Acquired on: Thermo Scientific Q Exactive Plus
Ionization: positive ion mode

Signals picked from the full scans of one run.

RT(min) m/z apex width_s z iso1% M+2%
9.34 472.2879 5.0e5 3 - - -
9.34 451.2755 4.6e5 4 3 77 -
9.35 650.3953 4.2e6 6 2 65 -
9.35 641.8820 1.5e6 6 2 66 -
9.35 420.2280 1.3e6 3 1 25 -
9.35 635.3718 1.2e6 7 2 64 -
9.35 479.7749 9.3e5 4 2 47 -
9.35 633.3688 7.3e5 6 2 79 -
9.35 469.3521 6.9e5 4 1 33 -
9.36 428.2575 1.4e6 5 3 63 -
9.36 433.9331 1.3e6 6 3 73 -
9.36 422.5817 9.6e5 4 3 59 -
9.38 279.1803 8.6e5 10 - - -
9.38 296.2069 5.4e5 10 1 17 -
9.39 436.9293 6.5e5 4 - - -
9.39 431.2540 4.9e5 3 3 64 -
9.40 607.2957 1.0e6 4 1 28 -
9.40 594.2756 7.9e5 10 1 29 -
9.40 708.4006 6.9e5 4 1 33 14
9.42 615.3151 1.2e6 6 1 33 -
9.42 589.3019 6.4e5 4 1 41 -
9.43 678.9185 3.3e6 4 2 66 -
9.43 670.4053 1.9e6 4 2 68 -
9.43 657.3847 1.1e6 7 2 66 -
9.43 596.3420 9.0e5 3 - - -
9.43 473.6449 7.3e5 3 3 96 -
9.43 465.9512 6.3e5 3 - - -
9.44 672.4083 3.3e6 6 2 62 -
9.44 508.2982 2.3e6 4 2 43 -
9.44 448.6086 2.3e6 6 3 61 -
9.44 442.9330 1.9e6 5 3 68 -
9.44 663.8953 1.3e6 6 2 68 -
9.44 655.3820 7.1e5 5 2 66 -
9.44 1032.6151 4.8e5 3 1 45 -
9.46 510.3013 2.3e6 6 2 49 -
9.46 437.2573 1.4e6 5 3 63 -
9.46 501.7880 8.8e5 5 2 49 -
9.46 493.2742 4.8e5 5 2 47 -
9.47 297.1706 1.1e6 6 2 38 -
9.47 444.2685 9.0e5 6 3 73 -
9.47 451.6048 7.6e5 4 - - -
9.47 445.9295 5.1e5 5 3 81 -
9.47 513.6570 4.8e5 8 3 87 -
9.48 136.0216 9.6e5 15 - - -
9.50 613.2996 8.1e5 6 1 37 -
9.50 488.3197 7.7e5 3 3 100 -
9.50 343.1658 6.3e5 5 1 14 -
9.51 700.9315 2.4e6 4 2 68 -
9.51 692.4183 1.4e6 4 2 66 -
9.51 458.9435 9.9e5 7 1 10 -
9.51 685.9082 9.8e5 6 2 65 -
9.51 679.3976 9.2e5 6 2 62 -
9.51 480.6263 5.9e5 3 3 56 -
9.51 677.3944 5.4e5 5 2 76 -
9.52 457.6081 2.3e6 5 3 69 -
9.52 463.2838 2.3e6 6 3 63 -
9.52 694.4214 2.2e6 7 2 70 -
9.52 451.9329 1.7e6 5 3 69 -
9.52 706.4519 5.8e5 3 - - -
9.54 651.3220 9.3e5 5 1 35 -
9.55 538.8243 3.9e6 4 2 53 -
9.55 530.3111 1.9e6 4 2 55 -
9.55 638.3015 8.1e5 10 - - -
9.55 466.2798 7.5e5 3 - - -
9.55 460.6048 5.8e5 5 3 77 -
9.55 459.2780 5.7e5 8 3 58 -
9.56 532.3141 1.7e6 8 2 54 -
9.56 523.8008 7.3e5 6 2 50 -
9.58 731.4579 2.3e6 4 2 69 -
9.58 502.9937 5.0e5 2 3 60 -
9.58 714.4315 4.7e5 4 2 84 -
9.59 722.9446 9.6e5 4 2 75 -
9.60 477.9592 2.2e6 6 3 64 -
9.60 472.2837 2.0e6 5 3 73 -
9.62 466.6084 1.4e6 5 3 71 -
9.62 716.4346 1.3e6 7 2 68 -
9.62 473.6191 1.0e6 8 3 66 -
9.62 701.4105 4.9e5 8 2 57 -
9.63 480.9557 8.7e5 3 - - -
9.63 475.2803 6.5e5 3 3 67 -
9.64 560.8377 3.1e6 4 2 57 -
9.64 552.3242 1.7e6 3 2 55 -
9.66 753.4713 2.0e6 3 2 82 -
9.66 744.9582 7.4e5 3 2 65 -
9.67 554.3275 1.6e6 7 2 54 -
9.67 695.3482 6.7e5 5 1 37 -
9.67 545.8140 6.6e5 5 2 51 -
9.68 492.6346 2.2e6 6 3 73 -
9.68 486.9590 2.2e6 5 3 68 -
9.68 481.2839 1.7e6 6 3 63 -
9.68 738.4479 8.1e5 7 2 74 -
9.68 407.2438 6.8e5 5 2 37 -
9.70 495.6307 7.4e5 4 - - -
9.70 682.3278 6.5e5 10 1 33 -
9.70 129.0910 6.3e5 7 - - -
9.70 489.9555 5.0e5 4 3 80 -
9.71 488.2943 1.1e6 8 3 73 -
9.71 388.1601 5.0e5 4 - - -
9.71 83.0858 4.6e5 7 - - -
9.72 775.4840 1.5e6 4 2 86 -
9.72 343.1915 6.2e5 4 2 36 -
9.74 582.8505 3.2e6 3 2 53 -
9.74 574.3372 1.6e6 4 2 50 -
9.75 507.3098 2.4e6 6 3 71 -
9.75 501.6342 2.3e6 5 3 71 -
9.75 760.4607 7.2e5 6 2 73 -
9.76 495.9587 1.8e6 4 3 71 -
9.76 576.3404 1.7e6 6 2 58 -
9.76 502.9695 1.0e6 7 3 74 -
9.76 567.8272 6.3e5 5 2 49 -
9.78 510.3064 8.1e5 3 - - -
9.78 504.6313 5.3e5 3 3 61 -
9.78 403.3207 4.9e5 4 - - -
9.79 130.0652 1.7e6 5 - - -
9.80 756.4008 4.2e6 5 1 39 11
9.80 797.4972 1.4e6 4 2 72 -
9.80 739.3743 5.6e5 5 1 37 -
9.82 429.2571 9.1e5 4 2 40 -
9.82 782.4740 5.5e5 6 2 80 -
9.83 521.9853 2.4e6 6 3 71 -
9.83 604.8636 2.4e6 4 2 60 -
9.83 516.3098 2.3e6 4 3 76 -
9.83 510.6345 1.7e6 4 3 68 -
9.83 596.3504 1.3e6 4 2 60 -
9.83 726.3539 6.4e5 10 1 39 -
9.84 524.9816 7.4e5 3 - - -
9.86 598.3535 1.4e6 6 2 53 -
9.86 517.6450 1.1e6 7 3 74 -
9.86 432.1864 6.6e5 4 1 17 -
9.86 373.2739 5.8e5 5 1 30 -
9.86 589.8402 4.7e5 5 2 60 -
9.87 365.2047 1.1e6 5 2 33 -
9.87 819.5102 9.2e5 4 2 81 -
9.87 511.9694 4.7e5 6 3 54 -
9.87 356.6913 4.5e5 5 2 46 -
9.90 536.6606 2.2e6 6 3 87 -
9.90 530.9850 2.1e6 5 3 76 -
9.90 525.3097 1.6e6 4 3 74 -
9.90 804.4870 5.1e5 6 2 82 -
9.91 800.4268 3.4e6 5 1 42 12
9.91 626.8766 1.8e6 4 2 63 -
9.91 532.3199 1.1e6 7 3 83 -
9.91 429.6049 1.1e6 4 3 78 -
9.91 618.3635 1.0e6 4 2 55 -
9.91 539.6568 6.8e5 3 - - -
9.91 469.3523 5.8e5 6 1 27 -
9.91 423.9293 5.0e5 4 3 66 -
9.91 533.9815 4.5e5 5 3 86 -
9.92 470.2284 1.4e6 4 1 28 -
9.92 841.5236 9.4e5 4 2 92 -
9.92 494.2931 5.8e5 4 1 26 -
9.92 412.7524 4.4e5 4 - - -
9.94 550.0004 4.2e6 4 3 87 -
9.94 451.2699 1.0e6 4 2 45 -
9.94 293.1959 6.1e5 10 1 16 -
9.95 620.3667 1.5e6 6 2 58 -
9.95 770.3801 5.5e5 10 1 38 -
9.96 545.6604 2.0e6 5 3 75 -
9.96 551.3361 2.0e6 6 3 74 -
9.96 539.9855 1.6e6 6 3 75 -
9.98 546.9953 1.2e6 6 3 78 -
9.98 554.3328 6.7e5 3 - - -
9.98 541.3192 4.7e5 6 3 64 -
9.98 548.6572 4.6e5 3 3 83 -
9.99 657.4030 3.5e6 4 2 67 -
9.99 444.2804 2.8e6 4 3 63 -
9.99 648.8899 1.4e6 4 2 70 -
9.99 438.6049 9.1e5 4 3 55 -
9.99 640.3766 8.6e5 4 2 65 -
9.99 863.5368 7.4e5 3 2 76 -
9.99 423.7590 7.0e5 3 - - -
9.99 424.0099 6.9e5 3 - - -
9.99 378.7045 6.4e5 5 2 33 -
9.99 432.9294 6.0e5 4 3 59 -
9.99 428.0158 5.7e5 3 2 47 -
9.99 428.2670 5.5e5 3 - - -
9.99 370.1913 4.4e5 6 2 33 -
10.00 387.2177 1.5e6 5 2 37 -
10.00 476.2126 8.5e5 4 1 22 -
10.00 407.2797 5.9e5 5 1 23 -
10.02 431.2439 2.7e6 6 2 44 -
10.02 844.4531 2.5e6 4 1 43 11
10.02 422.7305 1.4e6 6 2 38 -
10.02 414.2172 9.2e5 5 2 47 -
10.03 566.0117 1.8e6 6 3 79 -
10.03 560.3360 1.7e6 5 3 81 -
10.03 554.6616 1.3e6 6 3 83 -
10.03 642.3797 1.2e6 7 2 68 -
10.04 305.1860 7.5e5 4 1 21 -
10.04 569.0077 5.6e5 4 - - -
10.06 579.3513 3.3e6 4 3 84 -
10.06 439.0221 1.2e6 4 2 49 -
10.06 561.6707 1.0e6 7 3 84 -
10.06 434.7655 1.0e6 3 2 58 -
10.06 473.2828 9.5e5 4 2 51 -
10.06 439.2730 9.4e5 4 - - -
10.06 435.0164 9.0e5 4 - - -
10.06 451.7919 8.7e5 4 2 51 -
10.06 443.2788 8.1e5 4 2 46 -
10.06 452.0427 7.9e5 3 - - -
